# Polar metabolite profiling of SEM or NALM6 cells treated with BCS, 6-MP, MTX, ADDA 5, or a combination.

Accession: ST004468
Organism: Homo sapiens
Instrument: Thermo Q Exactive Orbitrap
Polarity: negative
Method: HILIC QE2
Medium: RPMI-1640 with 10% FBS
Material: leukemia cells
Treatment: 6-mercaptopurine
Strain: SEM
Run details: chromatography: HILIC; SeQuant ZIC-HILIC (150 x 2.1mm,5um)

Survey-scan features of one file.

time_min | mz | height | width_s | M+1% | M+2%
5.05 | 243.990 | 1.7e6 | 6 | - | -
5.05 | 176.985 | 1.6e6 | 6 | - | -
5.05 | 229.999 | 1.5e6 | 6 | - | -
5.05 | 242.005 | 1.1e6 | 11 | - | -
5.05 | 246.970 | 8.0e5 | 6 | - | -
5.08 | 307.130 | 1.9e6 | 6 | - | -
5.13 | 94.996 | 2.5e6 | 6 | - | -
5.13 | 352.981 | 1.2e6 | 5 | - | -
5.14 | 258.016 | 1.1e6 | 7 | - | -
5.15 | 168.047 | 2.1e6 | 6 | - | -
5.15 | 212.018 | 2.1e6 | 30 | - | -
5.15 | 173.008 | 1.7e6 | 9 | - | -
5.15 | 215.988 | 1.6e6 | 6 | - | -
5.15 | 126.969 | 1.5e6 | 7 | - | -
5.15 | 147.016 | 1.4e6 | 6 | - | -
5.15 | 138.944 | 1.4e6 | 16 | - | -
5.15 | 230.996 | 1.0e6 | 4 | - | -
5.15 | 230.975 | 6.3e5 | 7 | - | -
5.17 | 395.166 | 2.7e6 | 5 | - | -
5.17 | 288.974 | 6.3e5 | 4 | - | -
5.17 | 207.983 | 2.3e6 | 7 | - | -
5.17 | 139.024 | 2.3e6 | 7 | - | -
5.17 | 184.023 | 2.1e6 | 7 | - | -
5.17 | 176.019 | 1.8e6 | 7 | - | -
5.17 | 108.004 | 1.5e6 | 6 | - | -
5.17 | 259.963 | 1.4e6 | 16 | - | -
5.17 | 242.005 | 1.4e6 | 6 | - | -
5.19 | 274.000 | 2.6e6 | 5 | - | -
5.20 | 198.003 | 2.8e6 | 9 | - | -
5.20 | 153.989 | 1.2e6 | 9 | - | -
5.22 | 229.016 | 2.1e6 | 9 | - | -
5.22 | 243.990 | 2.1e6 | 12 | - | -
5.22 | 229.976 | 2.0e6 | 4 | - | -
5.22 | 309.993 | 1.6e6 | 6 | - | -
5.22 | 244.007 | 1.5e6 | 10 | - | -
5.22 | 275.012 | 1.5e6 | 7 | - | -
5.22 | 259.096 | 1.2e6 | 4 | - | -
5.22 | 263.972 | 9.8e5 | 7 | - | -
5.22 | 289.983 | 9.4e5 | 6 | - | -
5.22 | 302.014 | 6.6e5 | 13 | - | -
5.27 | 321.985 | 2.0e6 | 10 | - | -
5.27 | 410.960 | 1.4e6 | 4 | - | -
5.27 | 277.995 | 2.8e6 | 4 | - | -
5.29 | 259.966 | 2.8e6 | 4 | - | -
5.29 | 154.996 | 2.4e6 | 22 | - | -
5.29 | 310.977 | 1.9e6 | 18 | - | -
5.29 | 307.125 | 1.5e6 | 6 | - | -
5.29 | 229.999 | 1.3e6 | 4 | - | -
5.29 | 178.993 | 1.2e6 | 6 | - | -
5.32 | 129.021 | 1.5e6 | 6 | - | -
5.34 | 228.997 | 2.5e6 | 14 | - | -
5.34 | 82.996 | 1.6e6 | 10 | - | -
5.34 | 307.009 | 1.4e6 | 7 | - | -
5.34 | 242.005 | 1.1e6 | 7 | - | -
5.34 | 263.972 | 9.4e5 | 12 | - | -
5.37 | 173.008 | 2.5e6 | 13 | - | -
5.37 | 214.996 | 2.5e6 | 7 | - | -
5.37 | 176.985 | 2.3e6 | 17 | - | -
5.37 | 229.016 | 1.8e6 | 13 | - | -
5.37 | 139.031 | 1.8e6 | 32 | - | -
5.37 | 247.977 | 1.6e6 | 15 | - | -
5.37 | 306.846 | 1.5e6 | 10 | - | -
5.37 | 228.009 | 1.3e6 | 5 | - | -
5.37 | 288.974 | 1.0e6 | 4 | - | -
5.37 | 230.080 | 9.3e5 | 12 | - | -
5.37 | 236.969 | 7.5e5 | 6 | - | -
5.42 | 258.969 | 2.4e6 | 6 | - | -
5.42 | 241.974 | 1.6e6 | 10 | - | -
5.42 | 259.095 | 1.2e6 | 13 | - | -
5.46 | 289.983 | 9.1e5 | 7 | - | -
5.46 | 234.985 | 2.6e6 | 11 | - | -
5.46 | 215.988 | 2.5e6 | 10 | - | -
5.46 | 154.998 | 2.1e6 | 19 | - | -
5.46 | 164.019 | 1.9e6 | 10 | - | -
5.46 | 108.005 | 1.5e6 | 12 | - | -
5.46 | 260.094 | 1.4e6 | 13 | - | -
5.49 | 188.985 | 2.8e6 | 14 | - | -
5.49 | 205.975 | 2.2e6 | 17 | - | -
5.49 | 138.944 | 1.4e6 | 16 | - | -
5.49 | 286.971 | 1.1e6 | 10 | - | -
5.49 | 288.975 | 9.6e5 | 4 | - | -
5.54 | 182.010 | 2.1e6 | 17 | - | -
5.54 | 306.841 | 1.8e6 | 7 | - | -
5.54 | 154.982 | 1.6e6 | 6 | - | -
5.56 | 138.993 | 2.5e6 | 7 | - | -
5.56 | 410.960 | 1.3e6 | 3 | - | -
5.58 | 153.990 | 1.9e6 | 12 | - | -
5.61 | 335.016 | 1.8e6 | 16 | - | -
5.63 | 200.014 | 2.6e6 | 10 | - | -
5.63 | 246.985 | 2.6e6 | 14 | - | -
5.63 | 207.983 | 2.3e6 | 12 | - | -
5.63 | 394.751 | 2.3e6 | 3 | - | -
5.63 | 168.047 | 2.0e6 | 12 | - | -
5.63 | 243.985 | 1.8e6 | 2 | - | -
5.63 | 164.019 | 1.0e6 | 7 | - | -
5.66 | 146.008 | 7.9e5 | 6 | - | -
5.66 | 310.986 | 5.7e5 | 6 | - | -
5.68 | 492.932 | 1.5e6 | 3 | - | -
5.68 | 258.012 | 1.3e6 | 5 | - | -
5.68 | 305.979 | 1.2e6 | 3 | - | -
